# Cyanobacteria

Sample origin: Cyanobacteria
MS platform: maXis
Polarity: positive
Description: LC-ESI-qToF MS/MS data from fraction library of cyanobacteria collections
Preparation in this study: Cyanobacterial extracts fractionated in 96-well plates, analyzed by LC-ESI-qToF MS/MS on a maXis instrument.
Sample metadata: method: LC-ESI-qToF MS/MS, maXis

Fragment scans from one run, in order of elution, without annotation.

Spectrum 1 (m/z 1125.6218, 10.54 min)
226.954	23
562.293	240
563.301	999
564.304	422
565.309	115
566.312	31
585.282	29
586.292	26
657.307	21

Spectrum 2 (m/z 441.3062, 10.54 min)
170.034	364
181.160	448
208.137	500
226.949	999
240.151	427
275.112	593
287.108	520
315.067	375
315.174	302
362.347	718
371.155	489
383.224	406
400.204	448
406.725	385
437.823	385
438.241	375
438.498	437
439.276	708
439.391	364

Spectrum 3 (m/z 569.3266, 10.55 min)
109.097	121
112.050	153
139.108	160
158.964	277
184.889	142
226.949	999
279.204	250
282.322	135
294.938	142
300.973	125
315.204	160
317.172	149
362.929	375
363.924	277
364.933	187
395.120	177
401.360	205
430.911	375
430.983	146
436.236	149
437.270	128
439.265	149
453.974	132
482.909	205
487.354	128
495.308	135
502.287	142
520.588	153
526.933	135
535.193	156
535.331	142
537.336	125
538.268	128
554.373	146
566.302	375
567.319	559

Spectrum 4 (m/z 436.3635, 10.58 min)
137.134	619
145.982	402
179.106	511
181.195	413
184.892	999
214.828	434
223.101	489
239.144	554
252.872	967
301.173	347
320.864	456
327.650	402
331.176	402
371.159	532
393.319	554
433.251	500
433.329	597
434.274	380
434.306	793

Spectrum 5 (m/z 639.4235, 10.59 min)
93.070	317
135.109	304
200.964	284
236.027	284
245.096	284
274.185	378
279.191	668
283.266	338
285.158	385
287.148	311
293.149	338
315.215	385
323.262	324
331.262	317
335.215	331
356.312	290
361.233	567
369.885	304
370.241	304
390.259	311
520.383	412
551.827	324
553.285	297
556.320	297
564.390	304
569.308	999
573.391	378
579.459	338
581.334	297
608.395	304
615.717	297
619.853	324
635.474	304
636.330	695
636.488	493
637.432	675

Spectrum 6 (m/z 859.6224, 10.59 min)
158.966	116
171.121	51
269.205	45
281.961	52
313.201	51
315.160	100
315.303	48
320.861	52
321.868	54
361.236	58
362.927	61
363.049	56
383.200	65
436.379	47
441.295	999
442.297	236
443.299	135
446.402	47
482.350	60
488.137	52
490.849	48
495.016	50
515.864	54
523.594	61
529.371	51
537.904	59
583.919	48
583.957	60
589.448	141
590.449	85
591.218	48
592.821	47
692.794	51
721.495	60
781.555	52
794.770	51

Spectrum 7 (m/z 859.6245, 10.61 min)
90.973	35
130.094	47
175.135	37
189.017	33
217.103	37
226.950	82
310.893	34
315.158	37
320.857	31
333.217	29
337.236	30
338.132	33
375.223	32
410.268	44
425.106	32
432.363	32
438.502	51
441.294	999
442.301	315
443.297	54
444.716	29
445.304	31
494.298	35
514.041	31
524.818	42
537.916	33
570.234	33
583.845	31
589.447	30
592.809	35
685.400	33
720.910	34
721.071	33
768.168	40
768.703	47
857.051	46

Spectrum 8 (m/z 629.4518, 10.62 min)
97.012	260
112.044	305
122.092	288
175.114	237
180.135	305
182.066	305
185.894	288
188.158	271
212.112	231
221.119	463
226.949	316
227.104	243
279.147	288
294.188	243
302.206	339
304.161	231
315.179	260
321.251	260
341.203	231
345.244	288
353.177	310
372.234	502
373.209	361
373.234	734
375.193	231
388.842	260
403.395	254
431.924	265
498.911	237
588.519	237
592.379	344
626.364	237
626.456	265
627.370	999
627.449	333
627.483	440

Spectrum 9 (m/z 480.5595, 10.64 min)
129.983	48
184.883	49
226.951	61
228.269	54
242.277	46
283.128	54
284.325	50
325.362	48
342.977	70
377.165	66
386.827	78
413.260	60
414.260	48
419.217	61
438.947	46
441.294	999
441.386	50
442.296	226
443.299	80
447.411	46
448.346	54
448.725	46
464.490	50
477.278	49
477.322	48
478.270	53
478.322	54

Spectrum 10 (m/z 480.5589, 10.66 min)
123.121	61
158.962	67
184.893	101
226.952	64
228.267	73
242.275	54
254.288	73
256.295	78
259.132	71
270.317	76
292.951	54
337.285	68
379.314	59
395.726	67
398.105	68
407.946	56
419.227	76
423.201	75
441.296	999
441.392	54
442.300	264
443.296	40
464.522	64
477.227	58
477.273	61
477.310	54
477.780	67
478.324	113
478.798	59

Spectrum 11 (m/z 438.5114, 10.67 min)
214.250	261
217.022	210
226.946	210
259.123	227
287.152	290
288.141	204
301.172	397
315.152	403
368.879	284
369.150	204
371.203	278
372.166	199
376.359	261
406.263	227
424.356	210
435.785	312
436.276	227
436.359	999

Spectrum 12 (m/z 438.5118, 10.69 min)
105.069	500
165.981	523
167.050	440
185.078	535
185.883	464
197.973	511
214.254	535
236.994	713
284.285	547
301.177	797
302.809	464
315.158	559
320.858	488
361.352	523
379.334	452
420.364	500
423.512	642
431.789	428
435.338	416
436.118	357
436.363	999

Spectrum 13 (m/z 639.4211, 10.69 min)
122.098	379
147.114	482
171.076	430
199.089	336
200.093	336
200.952	327
279.201	327
282.198	327
297.147	362
301.187	413
303.249	482
339.360	327
358.193	353
362.928	379
362.989	500
365.100	465
390.265	413
434.298	336
436.080	430
437.157	757
442.893	448
469.209	456
469.364	379
531.364	344
536.395	370
553.291	353
561.272	387
569.322	542
574.430	430
575.356	405
597.432	396
609.318	413
636.461	801
637.384	525
637.448	999
637.875	448

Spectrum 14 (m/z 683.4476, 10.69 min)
122.094	253
174.080	194
185.070	224
198.048	199
226.951	303
254.873	204
265.957	209
280.196	243
282.075	214
291.203	209
301.166	194
341.214	239
370.221	224
378.884	239
393.212	253
401.121	219
418.855	219
425.337	199
435.307	219
439.236	263
447.913	224
463.214	214
486.305	229
503.246	412
549.280	562
551.299	199
575.528	214
577.458	209
593.279	984
593.369	199
616.465	209
636.789	204
645.654	214
656.915	234
669.189	214
681.325	999

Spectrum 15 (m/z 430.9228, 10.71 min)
95.064	34
105.042	45
130.990	41
147.114	33
149.022	33
158.963	112
177.114	54
182.891	40
226.951	999
227.954	37
228.953	36
250.881	42
252.878	34
272.208	42
289.212	38
294.178	38
303.062	57
320.853	54
336.189	39
350.262	38
354.390	34
356.146	32
362.196	39
362.926	42
363.273	38
387.372	40
403.244	32
411.216	32
415.247	74
416.250	42
417.241	46
428.229	35
428.737	32
429.223	41
429.276	53
429.321	227

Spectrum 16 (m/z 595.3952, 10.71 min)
146.904	156
173.073	290
175.035	145
184.105	195
184.886	243
192.936	148
198.048	192
220.120	210
255.292	145
265.184	174
276.209	152
301.175	156
302.120	170
312.014	170
343.215	246
362.936	174
364.260	170
379.241	250
395.096	177
415.785	159
449.314	156
450.232	167
462.306	152
476.396	188
493.553	152
509.265	181
523.652	159
525.288	210
537.289	177
553.445	167
592.391	235
592.447	221
592.870	163
593.347	224
593.440	999
593.489	286

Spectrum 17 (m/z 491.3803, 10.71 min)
120.887	625
158.969	383
217.928	494
218.908	424
220.049	404
228.131	434
240.265	424
242.281	383
243.279	393
246.075	414
270.270	555
270.316	857
285.121	444
359.134	373
363.785	383
408.199	404
422.177	494
423.229	444
433.005	393
440.367	373
449.336	424
450.345	999
453.790	373
468.346	404
470.209	676
481.964	373
488.396	414
488.836	999
489.060	525
489.397	545
489.835	373

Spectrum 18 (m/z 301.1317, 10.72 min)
154.084	646
157.045	617
158.967	602
185.092	514
206.975	661
231.060	764
231.087	690
252.871	941
257.105	882
258.277	646
282.312	588
283.171	588
298.306	544
299.118	632
299.184	485
299.216	529
299.313	999

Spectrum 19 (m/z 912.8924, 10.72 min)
99.981	47
158.959	53
170.972	47
226.949	165
265.964	88
296.991	52
312.746	46
313.094	46
330.176	57
343.822	44
362.923	79
377.734	52
392.387	57
424.142	54
426.425	52
433.266	46
440.504	45
485.377	48
493.542	48
494.563	999
495.566	401
496.569	174
497.595	61
533.246	54
574.296	49
585.135	45
589.399	45
592.825	44
603.280	43
635.403	44
699.120	53
767.871	46
772.777	45
773.823	49
797.402	45
905.479	69

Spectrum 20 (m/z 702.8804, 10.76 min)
158.962	243
171.107	91
177.124	93
226.950	386
279.150	120
294.865	114
307.192	107
313.271	95
320.847	104
337.127	100
339.096	118
362.922	213
401.930	93
405.341	109
430.912	999
431.906	114
479.250	98
483.311	98
491.343	100
498.895	322
534.451	98
566.884	227
566.925	157
567.126	95
589.360	100
617.454	98
632.507	109
634.865	148
636.477	93
638.433	116
639.396	152
685.479	114
699.484	232
699.630	100
700.429	116
700.492	132

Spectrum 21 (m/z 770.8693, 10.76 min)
130.990	85
155.113	100
169.052	82
197.116	89
226.951	999
241.117	91
243.118	93
260.929	82
286.173	93
292.954	83
294.935	215
295.248	82
311.308	91
320.865	106
362.924	222
379.911	95
389.286	98
390.835	82
401.934	107
420.886	89
430.913	170
483.210	93
489.302	83
498.900	234
539.349	102
539.643	91
567.889	91
601.360	85
632.462	91
634.868	287
701.501	82
702.859	109
727.897	95
767.523	156
768.492	106
768.688	82

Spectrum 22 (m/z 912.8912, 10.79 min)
158.959	98
226.950	229
252.881	56
263.769	52
272.773	62
362.931	45
402.257	45
430.915	107
438.502	108
439.507	85
441.300	329
442.303	112
445.868	46
455.314	46
490.311	56
493.320	98
494.339	82
494.564	999
494.653	47
495.568	472
496.583	71
497.312	48
498.849	55
507.362	59
517.178	51
522.578	67
537.423	46
537.903	59
556.852	56
626.784	51
628.399	46
654.973	52
848.636	54
859.828	57
879.608	62
910.691	46

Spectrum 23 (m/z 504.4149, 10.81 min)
78.921	366
131.006	274
133.085	320
147.077	303
151.104	354
173.094	280
174.014	246
184.891	674
210.110	274
252.883	263
256.266	537
284.331	223
320.866	554
322.232	274
365.316	468
366.326	234
375.196	234
388.854	388
399.216	223
433.245	246
433.294	308
435.339	240
437.231	999
438.230	583
441.295	320
447.318	297
459.284	297
463.328	251
468.298	223
501.272	383
501.289	280
501.302	280
501.341	388
501.784	297
502.094	286
502.294	228

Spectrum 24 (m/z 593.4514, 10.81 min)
117.066	218
122.094	205
136.108	223
141.084	218
158.972	209
165.097	200
167.147	265
173.077	353
181.014	237
184.885	428
226.952	205
252.874	232
254.292	228
258.190	205
265.955	209
273.191	274
296.161	205
296.346	205
311.227	205
315.200	246
320.166	232
320.860	367
363.250	520
364.255	307
451.292	242
509.266	265
524.820	228
525.288	939
526.301	293
526.858	214
531.436	209
573.394	390
577.461	214
589.429	265
590.436	548
591.451	999

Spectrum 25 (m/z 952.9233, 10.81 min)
133.089	26
158.958	36
226.953	48
368.354	28
373.010	23
379.317	22
433.314	35
441.293	71
442.302	80
476.887	27
480.543	25
481.323	49
481.556	27
489.830	22
490.526	26
492.405	22
493.329	56
494.032	23
494.329	61
494.564	999
495.566	305
496.567	102
497.301	39
498.301	24
498.590	22
500.953	23
540.268	24
634.865	31
656.286	21
701.157	23
789.971	24
820.302	30
849.174	23
948.815	22
949.810	34
952.925	73

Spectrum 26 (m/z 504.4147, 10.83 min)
107.084	246
129.985	241
157.097	241
184.887	356
213.130	261
231.144	311
241.101	256
265.959	296
270.129	261
276.108	241
296.983	311
301.179	366
320.864	291
327.277	276
359.212	256
360.012	276
365.316	472
366.317	236
371.066	281
381.310	999
382.312	397
388.854	391
399.318	241
427.274	351
437.233	733
438.230	286
440.235	306
441.294	442
441.330	341
459.196	376
500.800	246
501.268	311
501.346	612
501.516	788
502.387	427
502.456	291

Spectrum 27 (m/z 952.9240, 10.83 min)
158.971	21
226.948	35
295.117	21
301.186	21
304.983	20
306.330	21
362.921	25
430.909	29
433.291	45
441.291	34
442.299	21
445.240	21
480.538	48
481.321	70
481.562	35
482.332	45
483.324	27
491.401	36
492.411	33
492.539	28
493.318	45
494.563	999
495.567	324
496.571	101
499.318	25
522.593	31
629.320	23
697.025	22

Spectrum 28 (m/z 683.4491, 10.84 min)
158.963	569
215.087	674
217.100	883
226.951	964
266.128	674
299.186	511
301.130	639
306.159	511
376.314	464
379.921	453
419.742	534
423.346	488
466.223	453
481.927	569
483.887	500
489.789	662
496.272	476
517.334	488
538.774	546
540.572	453
547.843	464
573.326	488
589.271	476
593.404	523
611.484	511
613.335	790
613.438	697
617.456	662
619.483	511
624.461	592
638.671	546
647.412	464
654.430	581
665.459	464
681.418	755
681.468	999

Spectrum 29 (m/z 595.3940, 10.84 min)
137.107	373
142.943	358
158.967	320
163.144	380
184.890	671
185.893	380
191.176	328
199.091	350
199.189	313
225.905	320
227.212	417
229.139	320
241.181	388
243.132	313
243.946	365
255.059	365
271.068	328
294.938	544
325.049	395
329.123	365
363.245	328
388.847	343
430.912	410
465.450	320
470.233	313
477.227	313
490.326	328
503.311	343
509.283	358
525.289	708
526.287	335
553.446	551
592.411	365
592.455	999
593.333	350
593.429	343

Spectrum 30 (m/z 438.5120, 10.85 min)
111.083	488
185.888	407
186.213	430
214.253	964
230.046	488
242.281	999
243.303	465
254.871	407
296.880	511
300.071	453
300.974	546
301.178	558
304.319	407
320.857	500
345.209	790
346.793	383
360.212	523
362.300	534
371.165	465
377.303	488
378.730	441
394.346	511
400.353	418
406.702	581
421.366	407
422.109	500
432.734	430
435.180	407
435.221	511
435.290	523
436.343	488

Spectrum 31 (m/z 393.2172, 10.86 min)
107.092	555
128.072	432
158.966	999
179.032	494
210.987	481
226.951	950
254.293	494
254.884	543
265.957	617
269.206	580
306.040	432
314.118	456
327.190	518
350.156	494
363.263	432
390.333	543
391.316	765

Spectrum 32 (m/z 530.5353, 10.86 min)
108.916	176
149.016	132
158.960	180
184.893	198
219.142	139
222.161	143
226.948	999
227.953	173
237.167	158
247.130	173
267.163	217
283.174	173
291.853	136
311.928	154
325.820	165
334.798	143
362.927	151
367.207	143
375.187	198
389.261	129
394.220	165
397.296	158
410.363	147
455.311	162
493.345	139
514.521	176
528.269	151
528.372	173
528.544	275

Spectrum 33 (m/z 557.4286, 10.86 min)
100.072	93
125.100	93
148.982	97
163.105	76
177.088	82
209.147	76
216.920	84
226.986	84
249.146	87
279.191	999
280.198	84
288.034	93
292.268	76
295.776	78
320.233	87
337.012	93
354.059	74
358.918	76
379.354	78
429.333	76
430.326	78
441.957	99
469.196	80
470.362	78
482.333	72
485.358	80
508.548	78
509.546	235
510.557	76
511.368	95
512.316	74
517.320	74
554.471	340
555.363	150
555.412	82
555.472	127

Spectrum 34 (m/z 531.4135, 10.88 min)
129.072	264
156.111	333
158.960	235
169.033	212
184.886	235
226.952	918
256.957	264
265.962	224
279.186	310
280.192	230
285.238	333
296.689	333
299.062	212
385.888	241
405.120	235
408.126	212
450.523	218
453.769	247
453.824	235
463.268	281
484.120	247
497.822	218
499.791	247
528.406	247
528.569	534
528.833	230
529.311	413
529.419	454
529.814	999

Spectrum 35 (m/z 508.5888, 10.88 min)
99.117	351
128.950	373
191.143	335
207.172	358
235.213	412
242.278	358
256.257	503
257.271	335
279.193	335
284.295	999
297.289	373
299.203	366
306.902	373
313.235	358
316.215	373
355.252	320
363.697	419
364.935	419
374.903	312
401.335	381
437.239	763
441.292	816
442.299	534
449.294	389
451.241	328
461.295	351
482.339	465
488.474	358
489.658	412
492.503	328
505.434	328
505.480	358
506.308	312
506.346	640
506.532	572
506.564	534

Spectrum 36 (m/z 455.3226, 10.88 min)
67.908	660
81.029	897
143.029	830
172.987	626
175.015	694
184.886	525
187.155	880
214.151	592
216.927	728
249.078	592
297.330	728
315.156	711
320.868	762
329.182	762
353.252	999
369.179	592
388.850	762
413.260	626
417.308	762
452.352	575
452.506	525
453.023	643
453.250	660
453.288	728
453.799	711

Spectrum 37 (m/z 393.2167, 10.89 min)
149.024	236
158.962	417
161.134	219
180.188	269
226.950	351
307.052	214
358.222	209
362.684	241
391.194	384
391.313	999
391.381	373

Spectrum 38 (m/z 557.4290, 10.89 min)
199.147	120
226.951	107
231.144	70
235.128	83
235.198	70
254.202	77
254.989	91
267.229	70
271.236	79
273.061	84
276.168	77
279.192	999
280.203	116
281.215	102
287.204	102
298.182	86
299.159	72
302.223	93
308.235	74
319.237	74
321.864	79
350.194	84
356.927	76
411.284	72
420.789	88
430.341	74
477.393	100
509.558	111
513.355	98
526.255	77
554.368	164
554.473	148
554.901	95
555.325	98
555.471	142
555.882	91

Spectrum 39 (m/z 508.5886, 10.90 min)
102.089	346
133.083	270
158.967	194
186.179	207
200.955	202
226.945	379
231.208	207
235.207	316
245.155	207
253.217	202
256.259	388
256.298	240
261.212	211
265.800	194
271.319	198
284.296	540
285.297	337
293.206	194
299.193	303
371.169	261
371.831	198
389.180	219
417.236	219
437.232	363
441.169	202
441.298	999
441.858	249
442.295	725
457.862	219
465.358	194
469.277	207
476.305	194
505.508	211
506.337	274
506.414	371
506.565	582

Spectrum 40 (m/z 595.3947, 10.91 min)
129.987	379
133.083	379
135.002	405
141.053	422
147.114	405
157.995	431
158.962	982
158.987	379
179.140	431
184.889	715
199.091	353
226.950	646
248.203	362
279.201	388
280.186	362
282.310	431
320.860	413
342.236	413
388.849	749
430.909	370
456.834	603
512.166	362
513.243	362
525.290	543
525.366	405
526.277	431
527.302	655
537.405	379
571.333	379
578.760	362
591.373	422
592.334	396
592.454	999
592.612	517
593.392	370
593.448	965
